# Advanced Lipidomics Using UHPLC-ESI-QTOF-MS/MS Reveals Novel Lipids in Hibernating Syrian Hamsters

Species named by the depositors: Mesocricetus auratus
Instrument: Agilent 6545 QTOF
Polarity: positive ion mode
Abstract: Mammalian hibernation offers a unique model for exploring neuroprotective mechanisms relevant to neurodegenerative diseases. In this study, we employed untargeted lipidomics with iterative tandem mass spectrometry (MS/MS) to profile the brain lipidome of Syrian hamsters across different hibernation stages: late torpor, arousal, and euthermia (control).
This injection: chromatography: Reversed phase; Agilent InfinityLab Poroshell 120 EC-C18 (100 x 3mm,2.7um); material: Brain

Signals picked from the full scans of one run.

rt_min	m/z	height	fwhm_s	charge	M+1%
3.98	786.526	1.3e3	4	1	61
3.98	815.559	6.9e2	7	-	-
3.98	538.350	6.7e2	3	-	-
3.98	372.321	6.7e2	20	-	-
3.98	714.470	6.3e2	3	-	-
3.98	670.573	5.1e2	16	-	-
3.99	866.622	1.6e3	4	1	50
3.99	850.625	7.8e2	4	1	56
3.99	489.400	7.2e2	4	-	-
3.99	739.546	6.2e2	3	-	-
3.99	601.440	5.9e2	6	1	61
3.99	529.424	5.5e2	2	-	-
4.00	830.551	2.1e3	11	1	55
4.00	778.520	5.6e2	21	-	-
4.00	551.355	5.3e2	6	-	-
4.00	849.564	4.9e2	21	-	-
4.00	852.595	4.8e2	14	-	-
4.00	587.462	4.7e2	13	-	-
4.00	424.338	4.5e2	5	-	-
4.00	814.556	1.3e3	9	-	-
4.00	846.512	6.7e2	7	1	70
4.00	797.547	6.1e2	5	1	61
4.00	437.352	5.7e2	11	-	-
4.00	864.608	5.2e2	5	-	-
4.00	546.400	5.1e2	5	-	-
4.00	804.540	5.0e2	7	-	-
4.01	475.339	1.3e3	4	1	28
4.01	616.398	8.6e2	4	-	-
4.01	850.577	6.8e2	11	-	-
4.01	796.543	5.6e2	4	-	-
4.02	417.336	1.7e3	5	-	-
4.02	297.290	1.7e3	3	-	-
4.02	387.369	1.7e3	3	-	-
4.02	760.512	7.3e2	5	1	51
4.02	254.284	5.8e2	2	-	-
4.02	479.385	5.6e2	6	-	-
4.02	329.324	4.6e2	3	-	-
4.04	553.420	1.6e3	5	1	31
4.04	493.400	1.3e3	5	1	39
4.04	671.568	6.8e2	3	-	-
4.04	386.377	6.4e2	6	-	-
4.04	834.546	5.9e2	4	1	53
4.05	589.453	1.1e3	4	1	54
4.05	383.329	5.2e2	6	-	-
4.05	105.029	4.9e2	15	-	-
4.05	341.316	1.7e3	4	-	-
4.05	314.305	7.7e2	3	-	-
4.05	558.423	4.7e2	5	-	-
4.06	830.517	9.4e2	4	1	46
4.06	390.337	5.4e2	3	-	-
4.06	858.580	5.0e2	18	-	-
4.07	812.540	1.0e3	11	1	68
4.07	431.363	9.7e2	4	1	43
4.07	552.402	5.7e2	3	-	-
4.07	333.334	4.8e2	7	-	-
4.07	615.459	4.5e2	13	-	-
4.07	385.378	1.0e3	37	-	-
4.07	391.347	6.3e2	5	-	-
4.08	672.425	8.2e2	2	-	-
4.08	778.525	4.7e2	2	-	-
4.08	817.574	4.6e2	10	-	-
4.09	429.372	7.7e2	19	-	-
4.10	497.425	5.3e2	23	-	-
4.10	653.472	5.0e2	2	-	-
4.10	450.377	4.8e2	6	-	-
4.10	856.533	5.3e2	2	-	-
4.11	568.191	1.7e3	3	1	57
4.11	888.558	8.5e2	8	1	51
4.11	545.416	4.5e2	3	-	-
4.11	455.334	1.4e3	3	1	41
4.11	890.573	7.5e2	23	-	-
4.11	609.218	4.7e2	2	-	-
4.11	415.341	4.7e2	4	-	-
4.11	794.499	4.4e2	9	-	-
4.12	491.403	5.3e2	3	-	-
4.12	826.524	5.0e2	9	-	-
4.12	831.542	4.8e2	3	-	-
4.12	594.412	9.2e2	4	-	-
4.12	579.435	7.0e2	5	-	-
4.12	814.522	6.9e2	20	-	-
4.12	431.391	5.8e2	24	-	-
4.12	367.335	5.2e2	28	-	-
4.12	101.107	4.9e2	20	-	-
4.12	812.507	4.8e2	14	-	-
4.14	395.348	1.1e3	5	-	-
4.14	832.534	6.8e2	10	-	-
4.14	405.367	5.4e2	14	-	-
4.14	491.383	5.1e2	4	-	-
4.14	412.389	5.0e2	4	-	-
4.14	510.355	1.6e3	3	1	33
4.14	369.384	1.3e3	64	-	-
4.14	630.414	7.3e2	4	1	43
4.14	354.336	6.4e2	3	-	-
4.14	856.552	5.0e2	4	-	-
4.15	652.560	4.9e2	2	-	-
4.15	775.524	4.7e2	8	-	-
4.15	674.440	4.5e2	2	-	-
4.15	429.387	9.7e2	4	-	-
4.15	846.513	8.5e2	6	1	65
4.15	728.486	8.2e2	4	1	49
4.15	815.525	5.8e2	5	-	-
4.15	389.396	5.1e2	6	-	-
4.16	760.513	8.6e2	4	-	-
4.16	870.547	7.6e2	7	1	53
4.16	816.536	5.3e2	12	-	-
4.17	848.527	8.6e2	10	1	54
4.17	553.420	5.2e2	3	-	-
4.18	569.416	8.0e2	4	-	-
4.18	876.589	4.4e2	12	-	-
4.19	385.343	1.3e3	5	-	-
4.19	459.344	1.1e3	4	1	45
4.19	780.539	5.5e2	33	-	-
4.20	608.428	1.1e3	4	-	-
4.20	397.271	8.5e2	4	-	-
4.20	739.605	7.7e2	2	1	42
4.20	830.517	7.4e2	5	-	-
4.20	776.544	6.1e2	3	-	-
4.20	172.115	5.5e2	13	-	-
4.20	521.118	5.2e2	4	-	-
4.20	747.591	4.5e2	2	-	-
4.21	359.316	1.1e3	3	-	-
4.21	538.144	9.9e2	6	1	53
4.21	382.441	9.7e2	10	1	36
4.21	282.279	5.9e2	8	-	-
4.21	558.352	5.6e2	4	-	-
4.21	783.662	7.8e2	3	-	-
4.21	559.430	4.9e2	17	-	-
4.21	609.430	4.7e2	4	-	-
4.22	552.366	7.7e2	4	1	45
4.22	425.367	6.0e2	26	-	-
4.22	601.473	5.6e2	8	-	-
4.23	475.388	8.1e2	4	-	-
4.23	653.473	7.4e2	4	1	58
4.23	391.350	6.8e2	13	-	-
4.23	513.420	5.3e2	67	-	-
4.23	364.342	5.0e2	13	-	-
4.23	848.611	4.9e2	3	-	-
4.23	552.401	9.1e2	4	-	-
4.23	105.029	5.4e2	51	-	-
4.24	686.571	4.6e2	8	-	-
4.25	686.439	7.8e2	4	1	50
4.25	571.430	5.0e2	13	-	-
4.26	828.506	7.4e2	4	-	-
4.26	429.371	6.7e2	8	-	-
4.26	393.296	6.1e2	22	-	-
4.26	847.553	6.1e2	12	-	-
4.26	603.458	5.2e2	11	-	-
4.26	775.524	4.8e2	6	-	-
4.27	711.587	6.3e2	10	-	-
4.27	425.326	5.1e2	5	-	-
4.27	832.553	5.1e2	2	-	-
4.28	452.387	1.3e3	3	-	-
4.28	138.128	5.9e2	10	-	-
4.28	669.576	5.8e2	6	-	-
4.28	557.447	6.1e2	57	-	-
4.28	431.363	5.5e2	4	-	-
4.29	845.564	4.7e2	7	-	-
4.29	515.406	7.8e2	8	-	-
4.29	479.334	7.2e2	9	-	-
4.29	439.382	7.0e2	89	-	-
4.29	559.431	4.8e2	14	-	-
4.30	456.368	1.7e3	4	-	-
4.30	511.360	1.2e3	5	-	-
4.30	527.435	7.7e2	89	-	-
4.30	751.523	4.8e2	10	1	58
4.30	854.550	4.7e2	10	-	-
4.30	547.432	1.6e3	6	1	31
4.30	573.411	8.6e2	5	1	37
4.30	850.624	5.9e2	10	-	-
4.30	428.381	4.8e2	11	-	-
4.30	100.075	4.7e2	4	-	-
4.31	372.347	1.8e3	4	1	31
4.31	739.605	1.5e3	4	-	-
4.31	810.527	9.2e2	5	1	64
4.31	314.306	6.7e2	3	-	-
4.31	817.576	6.3e2	3	-	-
4.31	578.417	5.9e2	4	-	-
4.31	663.454	5.0e2	33	-	-
4.31	735.525	7.9e2	4	1	55
4.31	866.620	6.5e2	10	-	-
4.31	457.371	6.3e2	4	-	-
4.31	765.553	5.4e2	10	-	-
4.31	811.581	5.1e2	12	-	-
4.31	529.231	4.6e2	2	-	-
4.31	829.543	4.5e2	9	-	-
4.32	861.561	4.6e2	7	-	-
4.33	532.385	6.1e2	4	-	-
4.33	615.489	5.7e2	11	-	-
4.33	769.572	4.8e2	4	-	-
4.33	830.551	1.4e3	10	1	57
4.33	440.345	1.2e3	4	-	-
4.33	457.284	7.8e2	4	-	-
4.33	742.636	7.8e2	3	-	-
4.33	463.302	6.8e2	4	-	-
4.33	279.158	6.5e2	12	-	-
4.33	819.589	5.9e2	18	-	-
4.33	848.559	4.7e2	6	-	-
4.34	267.269	7.8e2	4	-	-
4.34	418.367	7.2e2	5	-	-
4.34	106.966	6.9e2	23	-	-
4.34	782.666	5.9e2	5	-	-
4.34	740.608	5.8e2	5	-	-
4.34	852.594	5.6e2	12	1	50
4.34	760.512	4.8e2	3	-	-
4.34	633.507	4.7e2	4	-	-
4.34	805.541	1.3e3	5	-	-
4.34	637.476	1.1e3	5	1	33
4.34	577.468	6.2e2	3	-	-
4.34	771.535	4.6e2	9	-	-
4.35	397.271	1.8e3	7	1	28
4.35	450.341	1.1e3	46	1	29
4.35	832.566	9.5e2	8	1	50
4.35	188.968	6.0e2	9	-	-
4.35	493.400	5.4e2	4	-	-
4.35	804.537	5.2e2	13	-	-
4.35	617.511	4.6e2	3	-	-
4.36	746.592	5.9e2	8	-	-
4.36	797.550	4.7e2	6	-	-
4.36	358.368	4.6e2	27	-	-
4.37	779.546	5.9e2	9	-	-
4.37	538.145	5.3e2	2	-	-
4.37	702.534	4.8e2	14	-	-
4.37	472.410	1.4e3	4	1	30
4.37	437.352	1.0e3	8	-	-
4.37	600.470	8.2e2	30	1	57
4.37	733.514	7.4e2	5	1	60
4.37	536.372	6.8e2	5	-	-
4.37	644.493	6.1e2	68	-	-
4.37	739.545	4.5e2	13	-	-
4.38	383.330	1.5e3	8	1	37
4.38	443.305	1.4e3	9	1	36
4.38	874.579	1.0e3	7	1	65
4.38	727.581	8.2e2	6	-	-
4.38	626.547	7.5e2	4	-	-
4.38	820.602	7.4e2	13	1	60
4.38	741.560	6.3e2	14	-	-
4.38	388.317	6.0e2	8	-	-
4.38	481.399	5.5e2	6	-	-
4.38	760.548	4.8e2	6	-	-
4.38	840.570	4.5e2	4	1	72
4.39	761.543	1.2e3	7	1	55
4.39	441.334	8.2e2	5	-	-
4.39	777.541	5.9e2	14	-	-
4.39	610.550	5.5e2	6	-	-
4.39	415.274	5.1e2	5	-	-
4.39	827.554	4.9e2	5	-	-
4.39	822.551	4.6e2	14	-	-
4.39	775.525	4.4e2	4	-	-
4.40	459.394	1.9e3	4	1	29
4.40	846.596	1.2e3	4	1	62
4.40	429.289	1.1e3	8	-	-
4.40	812.538	1.0e3	5	1	48
4.40	650.546	8.5e2	4	-	-
4.40	745.583	8.2e2	6	-	-
4.40	848.608	7.9e2	5	1	52
4.40	571.461	5.9e2	80	-	-
4.40	864.606	5.7e2	10	1	63
4.40	559.399	5.3e2	4	-	-
4.40	850.578	4.9e2	16	-	-
4.40	443.344	4.7e2	12	-	-
4.40	594.437	4.5e2	7	-	-
4.41	725.565	6.5e2	11	-	-
4.41	685.570	6.5e2	18	-	-
4.41	311.306	6.1e2	3	-	-
4.41	686.568	5.0e2	5	-	-
4.41	799.564	4.7e2	11	-	-
4.41	429.370	8.8e2	23	-	-
4.41	781.630	6.5e2	4	-	-
4.41	541.421	6.4e2	6	-	-
4.41	529.421	6.0e2	7	-	-
4.43	761.578	8.1e2	8	1	62
4.43	832.533	7.6e2	16	-	-
4.44	439.297	1.0e3	5	1	46
4.44	573.458	5.4e2	8	-	-
4.44	427.317	5.1e2	5	-	-
4.44	572.451	4.9e2	28	-	-
4.45	377.329	5.0e2	30	-	-
4.45	593.449	4.6e2	4	-	-
4.45	452.394	1.4e3	28	-	-
4.45	182.165	5.7e2	24	-	-
4.45	709.571	5.5e2	19	-	-
4.45	820.591	5.3e2	3	-	-
4.47	391.350	5.4e2	41	-	-
4.47	622.444	1.0e3	4	-	-
4.47	856.567	1.0e3	5	1	49
4.47	623.448	7.5e2	4	-	-
4.47	668.558	5.8e2	7	-	-
4.47	683.556	4.5e2	14	-	-
4.48	188.968	4.6e2	4	-	-
4.48	341.305	7.0e2	6	-	-
4.48	393.296	6.9e2	16	-	-
4.48	573.412	4.7e2	3	-	-
4.49	836.599	1.4e3	5	1	40
4.49	543.436	8.1e2	6	1	52
4.49	650.544	6.4e2	3	-	-
4.49	804.538	5.3e2	20	-	-
4.50	852.595	1.1e3	5	1	59
4.50	743.569	6.5e2	6	1	57
4.50	370.386	4.6e2	9	-	-
4.50	385.378	8.1e2	32	-	-
4.51	520.333	5.5e2	49	-	-
4.51	104.992	4.6e2	24	-	-
4.52	825.560	5.5e2	7	-	-
4.52	794.588	1.4e3	5	1	55
4.52	759.530	6.3e2	5	-	-
4.52	801.539	5.1e2	3	-	-
4.53	821.606	5.3e2	7	-	-
4.53	198.993	4.9e2	5	-	-
4.53	601.476	4.5e2	8	-	-
4.54	814.523	1.4e3	6	1	46
4.54	810.526	6.5e2	4	-	-
4.54	846.595	5.7e2	5	-	-
4.54	472.410	1.3e3	4	1	37
4.54	459.394	6.6e2	4	-	-
4.55	816.640	5.3e2	7	-	-
4.55	794.515	4.6e2	11	-	-
4.56	567.437	9.3e2	4	1	55
4.56	413.266	7.2e2	18	-	-
4.56	577.457	6.2e2	3	-	-
4.57	457.379	9.8e2	4	1	41
4.57	783.528	5.1e2	3	-	-
4.57	858.584	9.9e2	10	1	67
4.57	822.595	5.9e2	9	1	60
4.57	822.543	4.8e2	3	-	-
4.58	531.370	5.3e2	4	-	-
4.58	442.337	1.1e3	8	-	-
4.58	842.585	5.3e2	12	-	-
4.59	441.334	1.8e3	5	-	-
4.59	766.557	1.3e3	8	-	-
4.59	770.531	8.4e2	9	1	61
4.59	418.368	5.8e2	4	-	-
4.59	298.346	4.9e2	2	-	-
4.59	358.368	4.4e2	14	-	-
4.60	603.452	1.5e3	3	1	34
4.60	553.421	5.4e2	3	-	-
4.61	285.229	1.4e3	173	-	-
4.61	824.519	6.3e2	31	-	-
4.61	811.586	4.8e2	10	-	-
4.61	688.519	4.8e2	16	-	-
4.62	383.331	8.0e2	6	-	-
4.62	772.614	5.5e2	5	-	-
4.62	763.559	2.1e3	4	-	-
4.62	704.519	7.0e2	6	1	55
4.62	760.517	6.7e2	14	1	52
4.63	350.326	5.9e2	6	-	-
4.63	727.488	5.0e2	5	-	-
4.63	481.400	6.9e2	4	-	-
4.64	840.571	7.2e2	11	-	-
4.64	816.538	1.0e3	7	-	-
4.65	403.359	1.1e3	6	1	44
4.65	820.531	6.0e2	13	1	77
4.65	564.359	4.4e2	14	-	-
4.66	728.586	7.1e2	9	-	-
4.66	730.538	6.2e2	4	-	-
4.66	832.533	5.6e2	7	1	53
4.66	629.468	5.6e2	4	-	-
4.67	223.116	1.3e3	24	-	-
4.67	461.410	1.2e3	4	1	37
4.67	817.541	5.2e2	13	-	-
4.67	787.532	6.7e2	21	-	-
4.67	585.479	4.6e2	33	-	-
4.68	642.210	1.6e3	3	1	46
4.68	798.529	7.2e2	11	-	-
4.69	601.518	8.0e2	4	-	-
4.69	683.236	7.5e2	3	1	57
4.70	684.561	8.6e2	4	-	-
4.71	826.522	7.0e2	22	-	-
4.71	776.506	5.2e2	12	-	-
4.71	523.400	1.1e3	5	1	45
4.71	846.593	5.0e2	3	-	-
4.71	794.517	4.6e2	4	-	-
4.72	786.528	1.4e3	21	-	-
4.72	975.666	1.0e3	3	1	58
4.72	934.639	6.2e2	3	1	69
4.72	812.541	5.9e2	18	1	64
4.72	545.382	4.4e2	6	-	-
4.72	738.527	5.6e2	7	-	-
4.72	140.127	5.5e2	7	-	-
4.73	685.569	4.8e2	16	-	-
4.74	757.556	5.3e2	12	-	-
4.74	104.992	5.0e2	7	-	-
4.76	443.348	9.8e2	6	-	-
4.76	506.389	5.8e2	16	-	-
4.77	731.507	5.2e2	45	-	-
4.77	350.326	4.5e2	8	-	-
4.77	441.334	1.6e3	4	-	-
4.77	756.554	9.4e2	7	-	-
4.77	640.535	8.8e2	5	1	48
4.77	796.513	7.9e2	6	-	-
4.77	419.351	7.5e2	3	-	-
4.77	415.320	5.2e2	5	-	-
4.78	780.557	9.9e2	11	-	-
4.78	477.403	6.3e2	4	-	-
4.78	497.425	5.1e2	47	-	-
4.78	478.372	4.7e2	34	-	-
4.79	802.524	7.5e2	20	-	-
4.79	327.201	4.7e2	19	-	-
4.79	822.561	4.6e2	12	-	-
4.80	385.346	1.2e3	9	1	37
4.80	575.503	1.1e3	10	1	37
